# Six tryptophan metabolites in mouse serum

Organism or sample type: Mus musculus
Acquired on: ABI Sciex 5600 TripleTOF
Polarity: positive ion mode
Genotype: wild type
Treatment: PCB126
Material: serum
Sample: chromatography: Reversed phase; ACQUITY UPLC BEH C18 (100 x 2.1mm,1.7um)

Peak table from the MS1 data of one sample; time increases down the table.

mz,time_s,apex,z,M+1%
382.2765,677,2.4e2,-,-
72.9370,677,2.1e2,-,-
275.1247,680,4.3e2,-,-
117.9343,680,4.2e2,-,-
279.1583,680,2.9e2,-,-
55.9341,680,2.7e2,-,-
71.9290,680,2.5e2,-,-
157.0838,680,2.3e2,-,-
239.1254,680,1.9e2,-,-
114.9706,680,1.6e2,-,-
90.5070,680,1.3e2,-,-
101.0594,680,1.2e2,-,-
209.1172,682,8.9e2,-,-
149.0233,682,3.7e2,-,-
229.1433,682,3.2e2,-,-
55.0067,682,2.3e2,-,-
108.0807,682,1.5e2,-,-
673.2307,684,8.6e2,-,-
277.1422,684,8.1e2,-,-
375.2020,687,1.7e3,-,-
923.3571,687,1.5e3,-,-
357.1889,687,6.9e2,-,-
251.1856,687,3.6e2,-,-
415.2306,689,4.5e2,-,-
82.9966,689,3.3e2,-,-
956.4956,689,3.1e2,-,-
81.9371,689,2.1e2,-,-
956.2285,691,7.2e2,-,-
860.7599,694,3.0e2,-,-
916.1949,696,3.4e2,-,-
583.4067,699,4.5e2,1,59
113.9629,699,4.5e2,-,-
390.2594,699,3.7e2,-,-
309.1707,699,3.5e2,-,-
172.9769,699,3.2e2,-,-
156.9660,699,2.8e2,-,-
674.2375,699,2.5e2,-,-
448.2985,699,2.3e2,-,-
53.0156,703,2.4e2,-,-
297.1677,703,1.5e2,-,-
237.1487,708,1.1e3,-,-
339.1772,708,9.1e2,-,-
90.5071,708,1.2e2,-,-
211.1692,710,9.5e2,-,-
387.1997,710,7.5e2,-,-
193.1593,710,5.7e2,-,-
552.3314,710,5.0e2,-,-
311.1813,710,4.6e2,-,-
271.1188,710,3.9e2,-,-
97.9678,710,3.4e2,-,-
468.3207,710,3.3e2,-,-
208.9438,710,3.2e2,-,-
351.2110,710,3.0e2,-,-
241.8839,710,2.9e2,-,-
279.1832,710,2.5e2,-,-
273.2533,710,2.5e2,-,-
253.1799,710,1.6e2,-,-
268.1885,713,8.2e2,-,-
289.2012,713,3.8e2,-,-
371.2060,715,1.1e3,-,-
128.9510,715,3.5e2,-,-
533.3297,715,2.9e2,-,-
302.1657,715,2.4e2,-,-
61.0073,715,1.4e2,-,-
158.1539,718,8.9e2,-,-
253.1439,718,6.6e2,-,-
539.3450,718,2.8e2,-,-
388.2423,718,2.5e2,-,-
195.1373,718,2.4e2,-,-
490.3080,718,2.4e2,-,-
341.1965,718,2.3e2,-,-
159.9635,718,2.2e2,-,-
251.1252,718,2.1e2,-,-
327.1445,718,2.1e2,-,-
369.1946,718,1.8e2,-,-
195.9121,718,1.7e2,-,-
379.2827,720,9.5e2,-,-
351.2380,720,9.3e2,-,-
475.2880,720,7.0e2,-,-
279.0926,720,5.2e2,-,-
380.2849,720,4.9e2,-,-
229.1203,720,4.9e2,-,-
542.3927,720,4.4e2,-,-
627.4307,720,4.0e2,1,59
526.3668,720,3.5e2,-,-
503.3189,720,3.4e2,-,-
274.1714,720,3.3e2,-,-
360.2065,720,3.2e2,-,-
517.2940,720,3.0e2,-,-
361.1991,720,2.8e2,-,-
275.1254,720,2.6e2,-,-
272.1542,720,2.4e2,-,-
441.2473,720,2.3e2,-,-
142.9653,720,2.3e2,-,-
339.2181,720,2.0e2,-,-
78.9988,720,2.0e2,-,-
149.0230,720,1.7e2,-,-
101.0595,720,1.5e2,-,-
69.0107,720,1.4e2,-,-
255.1598,722,1.1e3,-,-
277.1423,722,1.1e3,-,-
512.3428,722,9.4e2,-,-
395.2646,722,6.6e2,-,-
337.2231,722,6.4e2,-,-
269.1364,722,5.6e2,-,-
186.9561,722,4.5e2,-,-
390.2524,722,4.0e2,-,-
279.1594,722,3.5e2,-,-
307.1521,722,3.3e2,-,-
437.2714,722,3.2e2,-,-
185.0785,722,2.6e2,-,-
114.9706,722,2.4e2,-,-
195.1015,722,2.3e2,-,-
556.3686,722,2.3e2,-,-
56.0116,722,2.0e2,-,-
354.2531,722,1.7e2,-,-
311.1834,727,6.2e2,-,-
271.1896,727,3.0e2,-,-
227.1642,729,1.7e3,-,-
433.1806,729,1.6e3,-,-
296.2563,729,1.1e3,-,-
261.1469,729,1.0e3,-,-
221.1532,729,8.6e2,-,-
239.1633,729,5.7e2,-,-
267.1569,729,5.7e2,-,-
342.1183,729,2.6e2,-,-
186.2219,732,1.2e3,-,-
550.3147,732,9.7e2,-,-
289.1405,732,8.7e2,-,-
410.2129,732,6.0e2,-,-
339.2902,732,5.5e2,-,-
382.2790,732,3.9e2,-,-
425.1704,732,3.8e2,-,-
440.2874,732,3.6e2,-,-
471.2337,732,3.6e2,-,-
481.2972,732,3.5e2,-,-
133.9292,732,2.8e2,-,-
310.2307,732,2.8e2,-,-
575.3395,732,2.7e2,-,-
265.2531,732,2.6e2,-,-
223.1318,732,2.6e2,-,-
252.1603,732,2.5e2,-,-
548.3484,732,2.3e2,-,-
139.1120,732,2.2e2,-,-
225.1479,732,2.2e2,-,-
258.1402,732,1.8e2,-,-
145.9290,732,1.7e2,-,-
219.1380,732,1.7e2,-,-
482.2946,734,6.7e2,-,-
340.2928,734,3.6e2,-,-
84.9595,734,3.4e2,-,-
437.2416,734,3.3e2,-,-
429.2448,734,3.2e2,-,-
443.2641,734,2.7e2,-,-
251.1618,734,2.2e2,-,-
185.1149,734,1.9e2,-,-
235.1340,734,1.7e2,-,-
397.2627,734,1.7e2,-,-
357.3002,737,1.9e3,1,28
464.2836,737,6.3e2,1,43
485.3253,737,5.9e2,-,-
308.2083,737,3.5e2,-,-
476.2976,737,2.4e2,-,-
363.1769,737,1.6e2,-,-
272.2587,739,1.3e3,-,-
287.1485,741,1.1e3,-,-
113.0594,741,7.6e2,-,-
423.2000,741,4.0e2,-,-
365.1956,741,3.8e2,-,-
375.1784,741,2.7e2,-,-
157.0836,741,2.5e2,-,-
281.1748,744,1.3e3,-,-
215.1255,744,1.1e3,-,-
321.1672,744,7.6e2,-,-
383.2053,744,7.4e2,-,-
624.3208,744,6.7e2,-,-
149.0232,744,6.2e2,-,-
605.3096,744,5.8e2,-,-
483.3570,744,5.7e2,-,-
294.1997,744,4.7e2,-,-
352.2344,744,4.7e2,-,-
645.2987,744,4.0e2,-,-
211.0943,744,3.6e2,-,-
481.8150,744,3.2e2,-,-
231.1588,744,3.0e2,-,-
125.9858,744,2.9e2,-,-
384.1863,744,2.9e2,-,-
473.2718,744,2.8e2,-,-
330.1930,744,2.6e2,-,-
521.3303,744,2.6e2,-,-
402.2214,744,2.4e2,-,-
97.9998,744,2.4e2,-,-
347.2443,744,2.1e2,-,-
214.1799,744,1.8e2,-,-
291.1574,746,1.6e3,-,-
233.1537,746,1.5e3,-,-
448.2922,746,9.7e2,-,-
253.1426,746,5.6e2,-,-
451.1733,746,4.3e2,-,-
391.2105,746,3.2e2,-,-
